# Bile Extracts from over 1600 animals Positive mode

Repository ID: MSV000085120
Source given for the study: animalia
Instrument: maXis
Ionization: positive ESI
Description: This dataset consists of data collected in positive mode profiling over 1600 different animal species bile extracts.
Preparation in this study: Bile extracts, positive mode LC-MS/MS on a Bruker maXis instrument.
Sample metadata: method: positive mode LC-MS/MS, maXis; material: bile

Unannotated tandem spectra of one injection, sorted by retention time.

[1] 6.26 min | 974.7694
|m/z|Height|
|-----|-----|
|425.338|63|
|426.344|20|
|443.351|100|
|444.355|31|
|445.356|5|
|496.398|43|
|497.403|14|
|499.340|9|
|501.353|69|
|502.359|5|

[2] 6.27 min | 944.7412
|m/z|Height|
|-----|-----|
|395.295|17|
|395.329|19|
|396.331|6|
|413.305|28|
|414.327|7|
|415.319|5|
|425.340|62|
|426.342|19|
|443.350|100|
|444.353|31|
|445.363|5|
|466.353|20|
|467.354|6|
|471.310|14|
|496.398|39|
|497.402|12|
|499.340|8|
|501.352|35|

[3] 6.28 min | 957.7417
|m/z|Height|
|-----|-----|
|423.320|6|
|425.340|79|
|426.343|25|
|427.345|4|
|441.336|6|
|443.350|100|
|444.354|33|
|445.357|5|

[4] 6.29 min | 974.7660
|m/z|Height|
|-----|-----|
|423.329|6|
|425.340|58|
|426.344|17|
|441.333|8|
|443.351|100|
|444.355|36|
|445.362|4|
|496.399|35|
|497.403|12|
|499.339|20|
|500.339|5|
|501.353|86|
|502.351|8|

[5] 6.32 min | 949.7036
|m/z|Height|
|-----|-----|
|396.300|10|
|397.307|6|
|413.313|8|
|425.330|8|
|443.343|13|
|471.307|96|
|472.312|17|
|473.316|22|
|483.351|11|
|485.322|100|
|486.323|29|
|487.342|14|
|489.305|6|
|499.341|8|
|501.291|23|
|501.349|72|
|502.363|25|
|503.380|8|

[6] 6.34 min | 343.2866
|m/z|Height|
|-----|-----|
|125.001|9|
|149.134|5|
|157.107|5|
|175.154|7|
|184.077|100|
|185.073|13|
|208.203|9|
|233.006|5|
|233.244|5|
|240.222|5|
|243.108|5|
|264.271|52|
|265.276|5|
|281.216|5|
|301.150|14|
|327.072|10|

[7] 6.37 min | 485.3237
|m/z|Height|
|-----|-----|
|110.100|1|
|149.125|2|
|159.121|3|
|167.113|1|
|184.081|1|
|185.138|2|
|302.207|1|
|341.303|1|
|411.316|2|
|412.322|1|
|413.300|2|
|431.313|2|
|433.244|1|
|483.234|2|
|483.333|2|
|485.323|100|

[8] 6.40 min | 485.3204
|m/z|Height|
|-----|-----|
|159.118|6|
|264.964|5|
|315.227|5|
|483.328|13|
|485.319|100|

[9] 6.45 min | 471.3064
|m/z|Height|
|-----|-----|
|125.102|2|
|197.147|2|
|199.151|2|
|213.107|1|
|254.191|2|
|255.190|2|
|264.261|2|
|269.225|2|
|287.203|4|
|397.251|2|
|397.314|10|
|398.309|4|
|430.325|2|
|453.309|2|
|471.306|100|

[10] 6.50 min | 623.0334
|m/z|Height|
|-----|-----|
|125.997|5|
|269.939|6|
|287.951|6|
|289.943|7|
|331.950|10|
|333.947|6|
|351.964|7|
|393.970|25|
|413.974|13|
|415.974|14|
|455.985|18|
|457.986|8|
|475.996|21|
|477.992|37|
|540.005|100|
|541.005|9|
|558.020|32|
|623.032|85|

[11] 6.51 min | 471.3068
|m/z|Height|
|-----|-----|
|108.088|3|
|134.996|2|
|140.073|4|
|147.117|3|
|159.080|2|
|165.120|3|
|200.954|2|
|241.196|3|
|287.188|3|
|342.242|2|
|359.288|2|
|362.255|2|
|397.271|2|
|397.310|7|
|398.307|4|
|399.302|2|
|415.321|2|
|471.310|100|

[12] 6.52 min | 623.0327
|m/z|Height|
|-----|-----|
|125.995|5|
|289.945|10|
|290.930|6|
|331.954|13|
|351.962|9|
|393.968|26|
|395.959|6|
|413.979|12|
|415.973|17|
|455.988|19|
|475.997|20|
|477.987|45|
|478.985|5|
|539.877|5|
|540.007|100|
|541.010|13|
|558.013|33|
|623.034|88|

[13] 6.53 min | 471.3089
|m/z|Height|
|-----|-----|
|112.104|2|
|121.098|2|
|147.117|2|
|159.111|2|
|209.135|2|
|213.161|2|
|227.171|2|
|228.203|2|
|283.234|2|
|397.207|2|
|397.311|5|
|398.307|2|
|398.358|2|
|399.321|2|
|427.304|2|
|428.313|2|
|469.314|2|
|471.306|100|

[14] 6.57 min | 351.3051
|m/z|Height|
|-----|-----|
|104.110|6|
|125.002|16|
|184.075|100|
|185.074|5|
|208.209|16|
|256.272|5|
|264.267|53|
|265.241|6|
|265.271|11|

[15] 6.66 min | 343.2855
|m/z|Height|
|-----|-----|
|125.002|14|
|184.074|100|
|185.078|10|
|208.178|4|
|208.210|19|
|264.267|41|
|265.273|6|
|327.071|6|
|341.263|8|

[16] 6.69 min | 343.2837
|m/z|Height|
|-----|-----|
|124.999|12|
|184.075|100|
|185.081|5|
|208.207|18|
|209.223|4|
|264.267|45|
|265.267|13|
|327.084|5|
|341.263|6|

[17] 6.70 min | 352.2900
|m/z|Height|
|-----|-----|
|125.003|6|
|184.074|100|
|185.079|8|
|208.205|16|
|264.267|36|
|265.269|8|

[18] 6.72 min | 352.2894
|m/z|Height|
|-----|-----|
|184.075|100|
|185.077|6|
|208.209|14|
|264.267|38|
|265.271|5|

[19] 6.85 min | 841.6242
|m/z|Height|
|-----|-----|
|251.178|24|
|253.199|29|
|271.205|14|
|355.262|30|
|356.267|14|
|361.287|78|
|362.292|26|
|363.302|18|
|371.251|15|
|373.270|49|
|379.300|100|
|380.298|27|
|397.309|65|
|398.312|18|
|733.557|14|
|751.587|14|
|752.561|16|
|769.590|17|

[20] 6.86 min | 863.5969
|m/z|Height|
|-----|-----|
|184.076|22|
|185.079|5|
|233.159|9|
|249.171|5|
|262.066|5|
|301.223|5|
|361.293|4|
|413.299|5|
|435.215|5|
|542.484|11|
|543.461|5|
|590.441|4|
|666.421|7|
|666.497|16|
|667.507|7|
|725.539|12|
|726.581|7|
|863.605|100|

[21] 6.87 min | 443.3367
|m/z|Height|
|-----|-----|
|105.068|5|
|145.099|6|
|157.106|8|
|159.119|10|
|161.131|8|
|173.139|5|
|175.142|7|
|187.145|6|
|199.149|7|
|225.116|5|
|254.195|5|
|255.212|11|
|256.222|5|
|258.007|5|
|261.190|5|
|374.272|5|
|425.341|18|
|443.337|100|

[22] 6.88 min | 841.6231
|m/z|Height|
|-----|-----|
|125.099|19|
|184.073|22|
|251.176|22|
|253.194|47|
|269.194|19|
|355.241|19|
|361.283|79|
|362.296|27|
|373.271|62|
|379.302|100|
|380.294|25|
|381.309|21|
|397.309|69|
|398.307|19|
|542.489|22|
|666.494|19|
|733.544|22|
|769.589|21|

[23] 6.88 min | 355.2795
|m/z|Height|
|-----|-----|
|104.065|4|
|104.115|4|
|124.948|7|
|125.003|19|
|132.984|4|
|143.056|5|
|147.117|5|
|184.076|100|
|185.079|24|
|186.081|8|
|208.209|18|
|209.199|12|
|264.193|5|
|264.265|33|
|265.276|29|
|288.252|5|
|303.188|6|
|355.275|33|

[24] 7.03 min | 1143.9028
|m/z|Height|
|-----|-----|
|104.109|5|
|542.490|13|
|666.482|48|
|667.416|5|
|667.472|14|
|725.388|4|
|725.559|100|
|726.555|42|
|727.560|11|

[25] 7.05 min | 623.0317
|m/z|Height|
|-----|-----|
|287.947|7|
|289.942|7|
|291.945|6|
|331.950|10|
|351.965|7|
|353.949|7|
|393.971|16|
|413.977|13|
|415.969|11|
|455.986|14|
|457.983|7|
|475.992|21|
|477.991|32|
|478.984|7|
|540.006|79|
|541.015|13|
|558.021|30|
|623.034|100|

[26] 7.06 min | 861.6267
|m/z|Height|
|-----|-----|
|209.134|20|
|251.181|10|
|253.195|18|
|255.211|14|
|269.191|10|
|281.228|12|
|359.272|21|
|377.280|33|
|393.277|14|
|395.293|100|
|396.295|27|
|413.301|24|
|414.307|11|
|441.335|14|
|789.586|28|
|790.585|18|
|807.591|18|
|808.596|12|

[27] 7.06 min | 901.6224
|m/z|Height|
|-----|-----|
|209.136|1|
|361.265|1|
|378.285|1|
|379.299|1|
|395.302|1|
|396.251|1|
|396.299|1|
|542.487|1|
|666.485|1|
|725.555|1|
|726.562|1|
|790.590|1|
|808.601|1|
|809.578|1|
|828.617|1|
|901.619|100|

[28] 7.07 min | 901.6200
|m/z|Height|
|-----|-----|
|227.185|1|
|377.251|1|
|377.286|1|
|379.292|1|
|395.288|1|
|396.294|1|
|397.312|1|
|413.311|1|
|542.500|1|
|725.562|1|
|726.551|1|
|790.584|1|
|809.548|1|
|809.604|1|
|810.605|1|
|899.612|1|
|901.619|100|

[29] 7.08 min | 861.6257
|m/z|Height|
|-----|-----|
|209.134|37|
|249.163|17|
|251.180|11|
|253.197|24|
|255.212|16|
|281.228|15|
|283.166|11|
|285.185|13|
|359.274|29|
|377.283|33|
|393.279|12|
|395.292|100|
|396.298|33|
|413.304|40|
|789.587|33|
|790.584|20|
|807.596|22|
|808.596|13|

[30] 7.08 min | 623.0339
|m/z|Height|
|-----|-----|
|204.978|6|
|289.943|11|
|331.953|14|
|351.958|9|
|353.952|7|
|373.969|6|
|393.966|21|
|413.973|12|
|415.973|16|
|455.986|19|
|457.978|8|
|475.990|27|
|477.990|45|
|478.991|7|
|540.002|98|
|541.010|11|
|558.016|41|
|623.034|100|

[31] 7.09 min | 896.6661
|m/z|Height|
|-----|-----|
|253.199|38|
|273.232|14|
|359.271|17|
|377.282|37|
|379.302|22|
|395.290|100|
|396.285|28|
|397.309|34|
|411.286|18|
|413.312|28|
|415.326|16|
|666.484|15|
|725.558|15|
|789.588|42|
|790.595|31|
|807.601|29|
|825.585|19|
|825.631|20|

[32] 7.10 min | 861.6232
|m/z|Height|
|-----|-----|
|209.132|19|
|249.163|15|
|251.177|15|
|255.210|12|
|267.175|11|
|269.191|11|
|285.183|15|
|359.275|37|
|377.281|32|
|393.274|14|
|395.295|100|
|396.292|26|
|397.293|11|
|413.305|33|
|771.560|15|
|789.584|23|
|791.592|11|
|807.604|17|

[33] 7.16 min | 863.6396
|m/z|Height|
|-----|-----|
|159.119|13|
|209.133|27|
|249.162|15|
|250.176|14|
|251.178|14|
|255.212|14|
|269.189|16|
|359.274|23|
|377.282|43|
|395.294|100|
|396.296|34|
|397.305|54|
|413.302|24|
|414.308|20|
|415.319|21|
|791.603|20|
|792.606|14|
|809.591|20|

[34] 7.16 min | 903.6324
|m/z|Height|
|-----|-----|
|666.485|8|
|725.545|5|
|901.386|5|
|901.619|100|
|903.630|76|

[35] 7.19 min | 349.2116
|m/z|Height|
|-----|-----|
|95.081|4|
|104.113|5|
|125.001|11|
|184.035|7|
|184.075|100|
|208.210|24|
|256.268|5|
|264.268|37|
|265.280|5|
|349.210|8|

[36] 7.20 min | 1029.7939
|m/z|Height|
|-----|-----|
|146.981|10|
|542.489|23|
|543.493|16|
|544.493|6|
|666.487|63|
|667.407|5|
|667.483|22|
|668.453|7|
|725.552|100|
|726.555|32|
|727.564|11|
|728.557|5|

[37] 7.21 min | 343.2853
|m/z|Height|
|-----|-----|
|125.000|7|
|184.075|100|
|185.076|8|
|208.202|24|
|264.267|35|
|265.262|4|

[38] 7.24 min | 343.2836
|m/z|Height|
|-----|-----|
|125.001|9|
|184.074|100|
|208.205|21|
|209.211|4|
|264.267|30|
|265.272|8|
|312.327|5|

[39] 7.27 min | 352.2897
|m/z|Height|
|-----|-----|
|125.001|4|
|184.075|100|
|185.077|5|
|208.208|18|
|264.269|32|
|265.272|6|

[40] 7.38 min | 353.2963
|m/z|Height|
|-----|-----|
|125.003|8|
|184.075|100|
|208.206|20|
|264.265|30|
|265.272|6|

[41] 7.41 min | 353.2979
|m/z|Height|
|-----|-----|
|184.075|100|
|185.079|7|
|208.205|19|
|264.267|34|
|265.274|6|

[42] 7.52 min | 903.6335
|m/z|Height|
|-----|-----|
|184.053|1|
|226.950|1|
|253.184|1|
|314.961|1|
|380.302|1|
|381.311|1|
|382.315|1|
|397.317|1|
|398.323|1|
|455.313|1|
|471.281|1|
|542.484|1|
|667.462|1|
|668.486|1|
|725.561|1|
|835.682|1|
|901.619|3|
|903.635|100|

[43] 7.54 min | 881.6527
|m/z|Height|
|-----|-----|
|251.180|16|
|253.196|31|
|255.210|12|
|271.207|14|
|281.225|12|
|361.286|55|
|362.294|16|
|379.297|100|
|380.303|37|
|395.292|49|
|397.310|49|
|398.315|17|
|413.300|21|
|415.318|15|
|773.589|13|
|791.607|17|
|792.601|10|
|809.614|11|

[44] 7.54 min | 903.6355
|m/z|Height|
|-----|-----|
|211.141|1|
|251.183|1|
|313.264|1|
|340.953|1|
|363.313|1|
|379.314|1|
|380.277|1|
|380.308|2|
|395.296|1|
|543.471|1|
|666.489|1|
|725.532|1|
|725.572|1|
|811.625|1|
|900.618|1|
|901.557|1|
|901.643|2|
|903.636|100|

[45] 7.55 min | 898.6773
|m/z|Height|
|-----|-----|
|253.199|29|
|255.206|21|
|333.240|17|
|361.253|14|
|361.286|38|
|362.289|18|
|379.298|100|
|380.305|21|
|395.283|26|
|397.310|59|
|398.313|36|
|413.302|30|
|415.330|13|
|807.577|14|
|809.586|23|
|809.620|19|
|825.608|14|
|827.630|17|

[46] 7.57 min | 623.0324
|m/z|Height|
|-----|-----|
|269.938|7|
|289.945|8|
|290.922|8|
|311.956|7|
|331.957|14|
|351.955|12|
|393.974|19|
|413.976|15|
|415.972|15|
|455.985|20|
|457.974|8|
|475.995|21|
|477.992|40|
|478.982|7|
|540.006|100|
|541.010|12|
|558.019|35|
|623.033|92|

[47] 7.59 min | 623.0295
|m/z|Height|
|-----|-----|
|245.936|6|
|289.943|7|
|309.952|5|
|331.954|10|
|351.959|6|
|353.955|8|
|393.970|28|
|413.977|13|
|415.973|12|
|455.988|18|
|457.974|6|
|476.000|17|
|477.989|42|
|479.001|5|
|540.006|100|
|541.008|14|
|558.015|30|
|623.028|94|

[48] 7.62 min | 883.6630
|m/z|Height|
|-----|-----|
|251.176|15|
|253.194|36|
|255.209|20|
|271.199|18|
|297.223|12|
|361.289|59|
|362.289|27|
|377.287|10|
|379.299|100|
|380.302|28|
|381.304|14|
|395.294|30|
|397.309|73|
|398.307|28|
|413.306|16|
|415.319|23|
|775.591|15|
|811.622|10|

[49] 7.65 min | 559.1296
|m/z|Height|
|-----|-----|
|142.939|7|
|161.103|8|
|225.046|6|
|227.052|5|
|301.172|5|
|315.193|10|
|355.067|6|
|357.229|5|
|376.068|5|
|441.303|6|
|501.350|7|
|556.518|5|
|559.133|100|

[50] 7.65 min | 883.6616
|m/z|Height|
|-----|-----|
|184.078|14|
|251.180|19|
|253.192|36|
|255.206|17|
|271.206|40|
|361.287|59|
|362.287|17|
|363.295|14|
|379.296|100|
|380.305|28|
|381.313|17|
|395.295|29|
|396.293|15|
|397.310|79|
|398.308|18|
|413.298|14|
|793.609|15|
|811.593|14|

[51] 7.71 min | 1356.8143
|m/z|Height|
|-----|-----|
|126.055|6|
|186.081|12|
|204.087|100|
|205.092|8|
|264.269|7|
|292.108|20|
|341.987|5|
|366.070|10|
|366.139|23|
|367.098|5|
|367.129|6|
|520.509|17|
|657.221|8|
|725.432|5|
|725.548|11|
|726.558|7|
|727.557|6|
|728.579|6|

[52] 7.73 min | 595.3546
|m/z|Height|
|-----|-----|
|184.032|4|
|289.139|10|
|290.139|5|
|351.228|5|
|367.202|5|
|367.227|10|
|379.214|5|
|395.211|5|
|423.220|17|
|424.191|5|
|438.227|5|
|453.295|8|
|466.278|5|
|480.286|5|
|539.278|11|
|553.309|15|
|554.312|4|
|595.363|100|

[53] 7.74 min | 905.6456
|m/z|Height|
|-----|-----|
|146.990|7|
|184.074|10|
|226.955|18|
|326.891|5|
|379.282|6|
|428.828|7|
|480.291|5|
|636.336|5|
|667.464|6|
|835.606|5|
|902.628|9|
|903.531|21|
|903.634|100|
|905.651|75|

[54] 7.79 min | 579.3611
|m/z|Height|
|-----|-----|
|135.011|6|
|155.097|5|
|184.065|4|
|200.937|4|
|260.856|4|
|363.098|4|
|367.225|6|
|379.215|7|
|395.181|7|
|451.211|5|
|451.277|5|
|493.268|7|
|494.305|4|
|535.379|4|
|537.250|6|
|537.325|15|
|538.330|6|
|579.362|100|

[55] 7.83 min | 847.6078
|m/z|Height|
|-----|-----|
|135.008|4|
|140.069|4|
|146.969|4|
|184.075|33|
|200.959|6|
|204.163|4|
|270.985|4|
|378.288|5|
|379.290|7|
|478.859|4|
|488.889|4|
|543.474|4|
|596.756|4|
|666.411|5|
|666.477|4|
|668.639|4|
|845.530|5|
|847.606|100|

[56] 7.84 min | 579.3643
|m/z|Height|
|-----|-----|
|325.170|1|
|367.222|4|
|368.228|1|
|379.216|1|
|380.237|1|
|409.244|2|
|451.283|6|
|452.279|2|
|493.319|2|
|494.294|1|
|535.373|9|
|536.331|1|
|536.372|2|
|537.318|12|
|537.387|1|
|538.326|4|
|539.337|1|
|579.364|100|

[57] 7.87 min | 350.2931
|m/z|Height|
|-----|-----|
|95.093|5|
|124.998|6|
|184.074|100|
|185.058|4|
|185.080|5|
|208.209|21|
|264.268|37|
|265.266|4|
|312.326|4|

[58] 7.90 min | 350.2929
|m/z|Height|
|-----|-----|
|124.999|5|
|184.038|13|
|184.074|100|
|208.209|22|
|222.222|5|
|264.267|36|

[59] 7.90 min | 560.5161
|m/z|Height|
|-----|-----|
|128.954|3|
|184.084|3|
|218.925|3|
|223.797|3|
|315.172|3|
|357.237|3|
|411.262|3|
|503.287|3|
|560.521|100|

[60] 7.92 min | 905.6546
|m/z|Height|
|-----|-----|
|211.161|6|
|226.955|9|
|271.167|6|
|283.019|5|
|294.946|6|
|308.951|6|
|371.021|6|
|379.298|6|
|401.250|5|
|413.279|5|
|415.319|6|
|430.904|6|
|471.310|8|
|543.503|5|
|794.593|6|
|902.609|6|
|903.647|19|
|905.642|100|

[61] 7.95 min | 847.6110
|m/z|Height|
|-----|-----|
|128.067|2|
|184.073|15|
|185.082|3|
|200.949|2|
|223.147|2|
|226.955|2|
|249.171|3|
|271.208|3|
|305.240|2|
|314.085|2|
|329.251|2|
|377.267|2|
|395.267|2|
|666.491|2|
|798.568|2|
|845.463|2|
|845.623|4|
|847.609|100|

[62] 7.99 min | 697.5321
|m/z|Height|
|-----|-----|
|140.069|7|
|146.982|22|
|184.075|9|
|280.264|5|
|329.234|8|
|512.433|9|
|513.427|5|
|514.363|8|
|514.455|100|
|515.462|34|
|516.481|5|
|544.547|16|
|636.433|6|
|638.447|35|
|639.395|10|
|639.458|17|
|693.462|5|
|697.536|18|

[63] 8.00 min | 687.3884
|m/z|Height|
|-----|-----|
|184.072|42|
|236.236|16|
|497.291|8|
|544.264|9|
|557.365|17|
|559.297|10|
|600.350|15|
|601.268|9|
|601.348|17|
|602.359|11|
|643.388|29|
|644.410|14|
|645.335|29|
|645.407|7|
|646.347|20|
|647.338|9|
|656.362|8|
|687.385|100|

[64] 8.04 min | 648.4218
|m/z|Height|
|-----|-----|
|264.255|10|
|264.277|10|
|334.147|34|
|352.141|14|
|390.205|68|
|391.213|26|
|408.212|39|
|409.219|13|
|446.264|59|
|447.270|27|
|464.279|12|
|475.332|15|
|502.333|75|
|503.339|31|
|520.345|19|
|561.381|100|
|562.385|76|
|563.408|11|

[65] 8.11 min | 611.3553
|m/z|Height|
|-----|-----|
|200.954|11|
|281.149|6|
|369.197|5|
|371.218|6|
|382.213|13|
|383.212|7|
|395.219|27|
|396.218|12|
|413.224|10|
|441.232|5|
|451.300|5|
|469.299|12|
|479.277|5|
|497.286|100|
|498.289|39|
|499.296|9|
|555.290|6|
|556.301|6|

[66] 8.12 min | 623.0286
|m/z|Height|
|-----|-----|
|247.938|8|
|287.956|8|
|331.936|7|
|333.952|9|
|351.956|12|
|352.949|7|
|393.970|30|
|413.981|12|
|415.966|12|
|455.977|17|
|457.982|15|
|475.988|21|
|477.990|47|
|478.993|11|
|540.004|94|
|541.000|12|
|558.017|43|
|623.030|100|

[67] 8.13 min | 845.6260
|m/z|Height|
|-----|-----|
|184.073|70|
|213.172|11|
|253.189|17|
|255.206|16|
|267.177|19|
|271.203|11|
|281.223|10|
|285.166|10|
|285.195|13|
|361.287|40|
|379.303|28|
|380.303|15|
|393.272|15|
|395.295|100|
|396.300|39|
|397.311|35|
|413.302|59|
|414.311|12|

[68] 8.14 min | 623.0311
|m/z|Height|
|-----|-----|
|290.931|7|
|331.955|16|
|351.962|8|
|393.970|28|
|395.964|8|
|413.978|13|
|415.968|13|
|455.984|23|
|457.984|8|
|475.990|24|
|477.993|31|
|539.920|9|
|540.004|100|
|541.007|12|
|558.017|37|
|559.019|9|
|621.356|9|
|623.028|83|

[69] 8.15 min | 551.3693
|m/z|Height|
|-----|-----|
|122.069|1|
|334.289|2|
|423.248|2|
|491.308|1|
|509.216|1|
|509.317|20|
|510.254|2|
|510.323|8|
|511.328|2|
|548.494|3|
|549.407|2|
|551.369|100|

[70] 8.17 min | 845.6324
|m/z|Height|
|-----|-----|
|184.074|14|
|209.134|13|
|249.160|15|
|253.193|16|
|255.210|21|
|267.173|21|
|271.205|16|
|285.185|17|
|361.287|53|
|362.291|13|
|379.295|42|
|393.277|15|
|395.293|100|
|396.292|32|
|397.305|37|
|411.280|13|
|413.302|35|
|791.592|13|

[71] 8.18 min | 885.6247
|m/z|Height|
|-----|-----|
|184.075|1|
|249.161|1|
|250.180|1|
|255.223|1|
|379.304|1|
|380.310|1|
|381.322|1|
|397.311|1|
|413.300|1|
|431.307|1|
|471.269|1|
|471.313|1|
|657.414|2|
|658.258|1|
|658.403|1|
|793.613|1|
|883.615|1|
|885.621|100|

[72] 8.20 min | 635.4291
|m/z|Height|
|-----|-----|
|264.267|6|
|271.097|22|
|281.082|10|
|319.130|8|
|337.143|17|
|365.137|36|
|366.137|10|
|375.190|10|
|393.203|12|
|394.207|5|
|403.187|7|
|421.199|100|
|422.201|28|
|449.267|11|
|477.259|45|
|478.262|16|
|533.325|16|
|534.330|6|

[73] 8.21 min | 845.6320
|m/z|Height|
|-----|-----|
|184.071|30|
|209.136|14|
|249.164|23|
|253.194|23|
|255.207|14|
|267.177|24|
|285.182|18|
|361.290|58|
|379.298|57|
|380.297|15|
|393.277|16|
|395.291|100|
|396.300|35|
|397.306|49|
|398.310|17|
|413.302|32|
|414.311|18|
|792.603|13|

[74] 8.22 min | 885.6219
|m/z|Height|
|-----|-----|
|140.063|1|
|150.142|2|
|184.077|6|
|184.893|2|
|226.956|2|
|249.157|2|
|379.291|1|
|381.307|2|
|394.249|2|
|398.311|2|
|413.305|4|
|429.299|2|
|469.272|1|
|471.317|2|
|657.380|2|
|657.423|3|
|699.584|1|
|885.619|100|
